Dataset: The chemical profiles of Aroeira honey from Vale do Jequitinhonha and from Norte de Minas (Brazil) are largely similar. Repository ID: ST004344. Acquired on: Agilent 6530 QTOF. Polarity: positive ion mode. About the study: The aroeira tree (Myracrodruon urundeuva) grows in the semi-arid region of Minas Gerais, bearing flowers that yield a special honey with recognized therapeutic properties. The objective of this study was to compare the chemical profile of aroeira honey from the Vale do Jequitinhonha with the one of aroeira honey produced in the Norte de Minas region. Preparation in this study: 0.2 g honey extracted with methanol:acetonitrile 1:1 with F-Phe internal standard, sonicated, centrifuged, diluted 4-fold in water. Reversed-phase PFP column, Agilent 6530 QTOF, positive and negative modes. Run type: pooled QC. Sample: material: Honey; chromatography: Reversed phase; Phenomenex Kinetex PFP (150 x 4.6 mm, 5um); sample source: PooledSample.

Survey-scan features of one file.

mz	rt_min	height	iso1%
461.243	9.21	4.8e4	24
513.214	9.21	2.9e4	23
135.117	9.21	2.4e4	14
190.112	9.21	2.1e4	18
153.128	9.21	2.0e4	11
325.073	9.21	1.8e4	14
209.086	9.21	1.4e4	12
107.085	9.21	1.2e4	-
467.191	9.21	9.5e3	27
127.007	9.21	9.2e3	-
321.032	9.21	7.6e3	-
445.265	9.21	6.4e3	39
279.046	9.21	6.1e3	-
478.234	9.21	5.5e3	-
263.073	9.21	1.9e4	13
181.106	9.21	7.1e3	-
323.029	9.21	5.7e3	-
255.091	9.21	5.2e3	-
172.101	9.21	5.1e3	-
195.157	9.23	5.9e3	-
229.097	9.24	9.2e3	13
225.110	9.26	2.0e4	13
209.115	9.31	1.9e4	14
144.081	9.37	2.4e4	12
409.184	9.40	6.7e4	21
425.158	9.40	1.1e4	25
225.014	9.40	9.9e3	-
359.132	9.40	5.1e3	28
135.044	9.41	6.6e4	9
218.997	9.41	6.8e3	-
194.974	9.41	5.0e3	-
273.124	9.41	4.9e3	-
393.210	9.42	1.5e4	21
373.183	9.42	7.4e3	18
107.049	9.42	5.1e3	-
323.111	9.46	2.6e4	17
121.062	9.46	1.1e4	-
333.152	9.47	1.9e4	16
287.139	9.48	3.4e4	19
273.095	9.48	1.5e4	-
269.130	9.48	6.9e3	20
272.092	9.51	1.7e4	-
409.184	9.51	1.6e4	-
323.110	9.58	7.9e3	-
144.045	9.59	5.1e4	10
190.050	9.60	2.2e4	14
144.081	9.64	3.5e4	12
457.197	9.64	9.9e3	31
146.060	9.64	7.4e3	-
144.175	9.65	2.6e4	13
409.184	9.65	9.0e3	22
289.162	9.65	5.3e3	-
121.063	9.67	1.4e4	12
267.113	9.68	5.6e3	24
199.087	9.69	9.0e3	16
171.091	9.69	5.0e3	15
181.077	9.70	6.0e3	16
309.124	9.71	2.4e4	21
169.076	9.72	1.1e5	11
283.108	9.75	1.6e4	-
302.140	9.76	5.4e3	-
121.059	9.77	7.7e3	-
513.158	9.78	5.6e3	-
371.168	9.80	1.1e4	18
351.105	9.81	3.2e4	21
437.236	9.81	1.6e4	22
121.063	9.81	1.3e4	13
243.113	9.82	9.3e3	17
384.156	9.85	1.3e4	26
457.197	9.86	1.1e4	23
339.135	9.89	3.2e4	24
377.179	9.93	1.3e4	21
174.055	9.93	9.1e3	12
499.144	9.93	8.2e3	27
249.110	9.94	1.4e4	18
209.117	9.94	7.3e3	-
337.090	9.96	6.3e3	14
324.124	9.99	8.5e3	28
158.060	9.99	5.7e3	-
130.065	9.99	4.9e3	-
295.145	10.00	2.6e4	21
307.145	10.00	6.4e3	32
121.052	10.02	7.5e3	-
317.121	10.03	2.8e4	16
349.121	10.04	5.0e3	-
170.058	10.08	1.4e4	10
121.064	10.10	1.5e4	12
355.173	10.10	9.7e3	17
397.140	10.10	8.0e3	27
361.116	10.11	2.2e4	24
271.087	10.11	6.5e3	16
194.081	10.11	6.3e3	-
339.135	10.12	6.9e5	20
293.129	10.12	8.9e3	24
175.086	10.12	7.6e3	-
351.105	10.13	3.4e4	19
409.184	10.13	2.6e4	19
481.262	10.14	1.0e4	27
120.081	10.16	1.2e4	-
351.141	10.18	8.3e3	30
309.160	10.18	5.2e3	21
371.168	10.21	1.2e4	21
381.144	10.22	6.1e3	-
211.130	10.27	2.0e4	10
269.129	10.27	7.6e3	21
158.060	10.27	5.7e3	-
337.090	10.28	1.1e4	16
324.123	10.28	7.8e3	28
121.052	10.29	7.3e3	-
207.138	10.29	1.6e4	16
123.080	10.29	1.0e4	12
172.039	10.29	1.0e4	11
247.131	10.30	1.4e4	19
421.204	10.31	9.1e3	25
149.096	10.31	7.8e3	-
355.173	10.32	1.1e4	-
226.098	10.33	1.1e4	-
349.125	10.34	1.4e4	20
356.111	10.34	5.3e3	23
121.063	10.34	1.2e4	14
213.103	10.38	8.3e3	18
195.092	10.38	6.9e3	-
120.081	10.41	6.1e3	-
121.051	10.42	6.7e3	-
207.138	10.43	8.1e3	23
525.288	10.45	9.0e3	31
351.142	10.45	8.4e3	20
355.173	10.46	1.1e4	-
213.044	10.46	8.7e3	9
183.091	10.46	5.8e3	-
361.147	10.48	2.3e4	16
247.131	10.48	9.3e3	25
116.107	10.50	8.3e4	8
239.089	10.60	9.0e3	12
121.064	10.64	7.3e4	8
149.059	10.64	1.6e4	13
205.017	10.64	1.1e4	-
465.231	10.64	6.7e3	22
251.023	10.65	7.7e3	-
209.115	10.69	5.1e3	-
314.130	10.70	6.9e3	-
569.315	10.72	6.0e3	36
137.059	10.72	6.3e3	13
431.101	10.72	6.2e3	26
135.044	10.72	5.7e3	-
189.022	10.73	1.2e4	11
235.028	10.73	8.0e3	19
241.045	10.73	8.0e3	18
133.064	10.73	5.0e3	-
283.108	10.76	7.9e3	20
148.075	10.77	6.7e3	18
130.065	10.77	1.3e4	16
121.064	10.83	5.3e3	-
223.132	10.84	2.0e4	16
245.115	10.84	6.7e3	18
205.122	10.84	5.1e3	18
267.113	10.84	5.1e3	-
405.173	10.86	1.4e4	25
243.120	10.86	6.4e3	-
455.181	10.89	9.5e3	31
509.257	10.93	6.5e3	28
385.147	10.94	1.8e4	18
613.340	10.95	5.3e3	32
284.127	10.96	5.3e3	-
303.121	10.98	5.7e4	16
123.080	10.98	1.3e4	13
165.090	10.98	7.9e3	-
319.086	10.98	5.4e3	-
263.128	10.99	5.2e3	22
247.130	11.03	6.7e3	-
347.084	11.03	5.5e3	22
487.215	11.08	2.6e4	28
397.140	11.10	4.9e3	36
385.147	11.11	2.1e4	19
369.145	11.11	8.0e3	24
293.129	11.14	6.4e3	-
185.115	11.15	1.2e4	12
273.167	11.15	9.3e3	17
449.199	11.17	1.1e4	26
353.157	11.18	3.6e4	19
683.325	11.18	9.5e3	39
553.283	11.18	5.2e3	21
369.134	11.19	7.3e3	25
387.162	11.20	9.8e3	24
501.187	11.21	9.9e3	33
393.188	11.22	1.1e4	26
107.072	11.24	1.3e4	-
106.065	11.24	6.8e3	-
121.051	11.32	6.3e3	-
123.098	11.34	6.8e3	-
355.173	11.35	4.9e4	20
455.181	11.37	1.1e4	33
393.187	11.40	2.2e4	21
230.065	11.40	9.2e3	-
349.099	11.40	5.2e3	-
393.062	11.41	1.0e4	22
387.161	11.41	9.4e3	-
537.143	11.41	7.4e3	-
121.063	11.42	1.7e5	9
371.079	11.42	9.1e4	19
205.016	11.42	7.6e4	10
355.102	11.42	2.6e4	32
251.022	11.42	2.4e4	13
235.044	11.42	9.5e3	-
375.147	11.42	8.6e3	25
302.993	11.42	8.2e3	-
211.033	11.42	7.2e3	-
387.052	11.42	6.4e3	26
193.118	11.42	8.3e3	17
493.224	11.43	8.9e3	28
265.096	11.44	3.7e4	16
281.173	11.47	1.5e4	21
218.210	11.47	5.5e3	26
118.064	11.49	2.1e5	9
146.058	11.49	9.2e4	12
117.055	11.49	1.9e4	-
283.143	11.52	5.1e3	-
314.137	11.55	2.2e4	-
268.131	11.55	8.5e3	28
315.146	11.56	5.3e3	-
227.057	11.57	6.5e4	10
125.094	11.57	1.5e4	12
225.019	11.57	6.0e3	-
415.163	11.58	4.3e4	21
233.074	11.58	2.3e4	9
211.089	11.58	2.3e4	-
399.185	11.58	2.2e4	28
209.047	11.58	1.4e4	10
437.145	11.58	7.8e3	23
421.171	11.58	5.7e3	-
193.070	11.58	5.0e3	-
243.030	11.58	7.2e3	-
139.005	11.59	1.0e4	-
413.265	11.60	6.9e3	40
329.170	11.60	5.8e3	-
148.111	11.64	6.2e3	-
211.064	11.67	8.1e3	-
537.251	11.67	6.3e3	30
109.099	11.68	5.3e3	-
130.121	11.70	1.5e4	11
106.064	11.74	8.2e3	-
293.127	11.74	7.8e3	32
191.000	11.80	6.5e4	9
135.042	11.80	5.6e4	10
343.047	11.80	2.5e4	22
216.049	11.80	9.0e3	-
327.070	11.80	8.8e3	35
247.999	11.80	7.0e3	15
321.124	11.80	6.1e3	25
288.977	11.80	5.1e3	-
109.063	11.80	1.7e4	12
153.053	11.80	7.9e3	-
237.006	11.80	5.6e3	-
250.037	11.80	5.1e3	-
321.121	11.80	4.9e3	32
369.150	11.82	5.7e3	30
283.084	11.82	5.0e3	-
267.118	11.83	2.3e4	14
137.058	11.86	8.1e3	16
345.150	11.87	1.7e4	16
581.277	11.88	5.1e3	25
122.096	11.93	5.3e4	-
315.151	11.96	5.8e3	-
265.142	11.96	4.9e3	-
375.198	11.96	6.3e3	-
323.137	11.97	4.9e4	22
178.085	11.97	1.1e4	-
277.133	11.97	9.1e3	26
335.137	11.97	7.9e3	21
347.083	11.97	7.4e3	30
132.079	11.97	7.3e3	12
333.103	11.98	7.7e4	21
305.127	11.98	6.1e3	30
121.050	12.00	7.7e3	11
351.094	12.00	6.6e3	-
149.021	12.01	8.4e4	9
106.064	12.01	1.1e4	-
367.164	12.01	5.3e3	32
301.140	12.01	8.8e4	18
922.011	12.01	3.6e4	20
335.103	12.01	5.1e3	-
135.043	12.02	1.0e4	11
347.118	12.02	1.0e4	24
377.110	12.03	1.0e4	18
125.986	12.05	2.2e4	-
355.129	12.05	5.5e3	27
203.052	12.07	5.8e3	-
211.094	12.08	6.9e3	-
267.061	12.09	2.0e4	-
308.089	12.10	3.0e4	19
279.159	12.10	1.7e4	17
141.958	12.10	1.4e4	-
265.069	12.12	1.4e4	-
110.008	12.12	1.2e4	-
185.115	12.12	5.3e3	14
243.087	12.12	2.7e4	13
128.950	12.14	8.9e3	-
